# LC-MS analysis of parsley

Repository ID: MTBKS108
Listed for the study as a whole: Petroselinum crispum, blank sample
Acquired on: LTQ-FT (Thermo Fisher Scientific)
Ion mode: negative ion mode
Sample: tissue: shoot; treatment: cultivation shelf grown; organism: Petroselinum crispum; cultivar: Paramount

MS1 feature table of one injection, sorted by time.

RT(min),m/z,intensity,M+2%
9.32,272.9587,7.4e4,-
9.35,404.9141,2.2e4,-
9.62,472.9248,4.4e4,-
9.69,586.9053,5.8e4,-
9.69,587.9061,3.7e4,-
9.73,588.9021,3.7e4,28
9.77,631.8787,4.2e4,-
9.77,614.8999,3.8e4,-
9.77,616.8969,2.4e4,25
9.77,474.9223,2.3e4,-
9.80,517.8980,1.0e5,-
9.80,632.8747,3.8e4,-
9.80,615.9008,2.6e4,-
9.80,716.8631,2.3e4,-
9.80,473.9254,2.1e4,-
9.84,604.8801,4.7e4,-
9.84,744.8582,3.7e4,-
9.84,750.2105,3.1e4,-
9.84,561.1996,2.5e4,-
9.84,748.6499,2.4e4,-
9.84,860.8376,2.3e4,38
9.84,504.9149,2.3e4,-
9.87,518.8948,1.2e5,-
9.87,603.8837,5.1e4,-
9.87,562.9552,3.3e4,-
9.87,614.7437,2.9e4,-
9.87,1120.6280,2.5e4,-
9.87,673.2266,2.2e4,-
9.89,274.9565,8.0e4,-
9.89,745.8589,3.5e4,-
9.89,688.8675,3.2e4,-
9.89,762.8328,2.9e4,-
9.89,574.8878,2.3e4,-
9.89,1124.1281,2.2e4,-
9.91,630.8775,6.6e4,-
9.91,776.8131,3.7e4,60
9.91,843.1050,3.5e4,-
9.91,517.7207,3.3e4,-
9.91,746.8556,3.0e4,-
9.95,618.8601,9.1e4,40
9.95,403.9175,5.3e4,-
9.95,760.8357,5.1e4,-
9.95,964.8359,3.4e4,-
9.95,962.2562,3.3e4,-
9.95,959.6903,2.9e4,-
9.95,634.8378,2.7e4,-
9.95,519.8955,2.6e4,-
9.95,612.6508,2.6e4,-
9.95,967.4296,2.4e4,-
9.95,875.8167,2.4e4,-
9.95,747.0959,2.4e4,-
9.95,689.8678,2.4e4,-
9.95,614.1659,2.2e4,-
9.95,704.8458,2.1e4,32
9.98,418.8944,1.0e5,14
9.98,602.8828,8.8e4,-
9.98,646.8551,5.6e4,55
9.98,548.8526,5.0e4,-
9.98,662.8324,4.4e4,28
9.98,761.8368,4.1e4,-
9.98,732.8409,2.7e4,-
9.98,304.9140,2.6e4,-
10.09,288.9364,1.0e5,-
10.64,212.9205,2.7e4,-
10.67,448.8311,4.3e4,-
10.67,364.8697,3.6e4,-
10.67,432.8574,3.5e4,-
10.67,602.7781,2.5e4,-
10.71,884.6112,1.1e5,79
10.71,802.6485,9.8e4,-
10.71,616.7536,9.1e4,-
10.71,700.7147,7.3e4,-
10.71,868.6378,7.1e4,-
10.71,968.5735,6.9e4,-
10.71,532.7923,6.6e4,-
10.71,970.5716,6.5e4,-
10.71,784.6763,6.2e4,57
10.71,466.8031,6.1e4,-
10.71,768.7023,6.1e4,-
10.71,684.7407,5.8e4,-
10.71,600.7802,5.6e4,-
10.71,382.8416,5.6e4,-
10.71,952.5997,5.5e4,-
10.71,1052.5364,5.2e4,-
10.71,852.6643,5.1e4,64
10.71,870.6357,5.1e4,-
10.71,936.6254,4.9e4,-
10.71,516.8185,4.9e4,-
10.71,1054.5344,4.6e4,-
10.71,954.5975,4.0e4,-
10.71,1138.4962,3.9e4,-
10.71,770.7005,3.8e4,-
10.71,212.9210,3.7e4,-
10.71,1036.5612,3.6e4,-
10.71,1022.5859,3.4e4,-
10.71,618.7516,3.4e4,-
10.71,702.7124,3.4e4,-
10.71,938.6239,3.3e4,-
10.71,1020.5872,3.2e4,-
10.71,686.7382,3.2e4,-
10.71,1038.5598,3.0e4,-
10.71,348.8958,2.5e4,-
10.71,836.6904,2.2e4,-
10.71,720.6842,2.2e4,-
10.71,534.7904,2.2e4,-
10.71,804.6461,2.1e4,-
10.78,554.7226,1.2e5,-
10.78,638.6837,1.0e5,-
10.78,470.7612,7.6e4,-
10.78,806.6069,6.0e4,-
10.78,640.6818,5.5e4,-
10.78,556.7207,5.0e4,-
10.82,560.6789,8.4e4,-
10.82,644.6398,7.6e4,-
10.82,818.5187,4.8e4,-
10.82,814.5597,3.7e4,-
10.82,302.8385,3.6e4,-
10.82,734.5569,3.5e4,-
10.82,988.4409,2.7e4,-
10.82,472.7594,2.6e4,-
10.82,628.6665,2.3e4,-
10.85,696.6015,5.5e4,-
10.85,522.7232,5.2e4,-
10.85,348.8441,4.9e4,-
10.85,824.4745,3.7e4,-
10.85,820.5166,3.1e4,-
10.85,698.5990,2.9e4,-
10.85,826.4720,2.6e4,-
10.85,736.5546,2.6e4,-
10.85,524.7219,2.5e4,-
10.88,264.8827,6.9e4,-
10.88,612.6408,5.3e4,-
10.88,180.9209,3.0e4,-
10.88,838.4809,2.9e4,-
10.88,994.3969,2.7e4,-
10.88,658.6454,2.6e4,-
10.88,614.6382,2.5e4,-
10.88,492.7208,2.5e4,-
10.88,788.5164,2.4e4,-
10.88,528.6794,2.3e4,-
10.92,574.6852,9.1e4,-
10.92,576.6831,3.7e4,-
10.92,368.8063,2.5e4,-
10.92,750.5612,2.4e4,-
10.92,830.4314,2.3e4,-
10.92,700.5897,2.3e4,-
10.95,452.7677,1.1e5,-
10.95,678.6083,9.5e4,-
10.95,400.8058,9.2e4,-
10.95,716.5636,8.0e4,58
10.95,628.6441,7.1e4,-
10.95,664.6022,6.7e4,-
10.95,406.7623,6.6e4,-
10.95,680.6049,5.2e4,-
10.95,544.6832,5.1e4,-
10.95,580.6413,5.1e4,-
10.95,354.8003,4.1e4,-
10.95,504.7299,3.8e4,-
10.95,800.5258,3.4e4,-
10.95,754.5198,3.3e4,-
10.95,666.5989,3.2e4,-
10.95,710.6072,2.9e4,-
10.95,762.5695,2.8e4,-
10.95,232.8833,2.6e4,-
10.95,702.5583,2.6e4,-
10.95,548.6936,2.5e4,-
10.95,756.5169,2.4e4,-
10.95,802.5226,2.4e4,-
10.98,438.7617,6.8e4,-
10.98,748.5630,2.8e4,-
10.98,610.6728,2.2e4,-
10.98,712.6046,2.2e4,-
11.02,644.6397,7.7e4,-
11.02,646.6378,4.1e4,-
11.02,690.9445,3.1e4,-
11.02,476.7177,2.3e4,-
11.02,789.6479,2.2e4,-
11.06,386.7998,7.8e4,-
11.06,470.7612,7.6e4,-
11.06,728.6006,6.0e4,-
11.06,812.5629,5.5e4,-
11.06,808.6041,5.5e4,-
11.06,814.5604,5.5e4,-
11.06,622.7095,3.3e4,-
11.06,562.6770,3.2e4,-
11.06,538.7485,2.4e4,-
11.06,472.7592,2.3e4,-
11.09,554.7224,1.2e5,-
11.09,638.6836,1.1e5,-
11.09,806.6056,8.3e4,-
11.09,722.6444,7.5e4,-
11.09,890.5678,6.1e4,-
11.09,724.6425,5.5e4,-
11.09,556.7204,5.2e4,-
11.09,640.6819,5.1e4,-
11.09,892.5644,4.9e4,-
11.09,976.5263,4.0e4,-
11.09,690.6962,2.5e4,-
11.09,606.7359,2.3e4,-
11.09,1142.4577,2.1e4,-
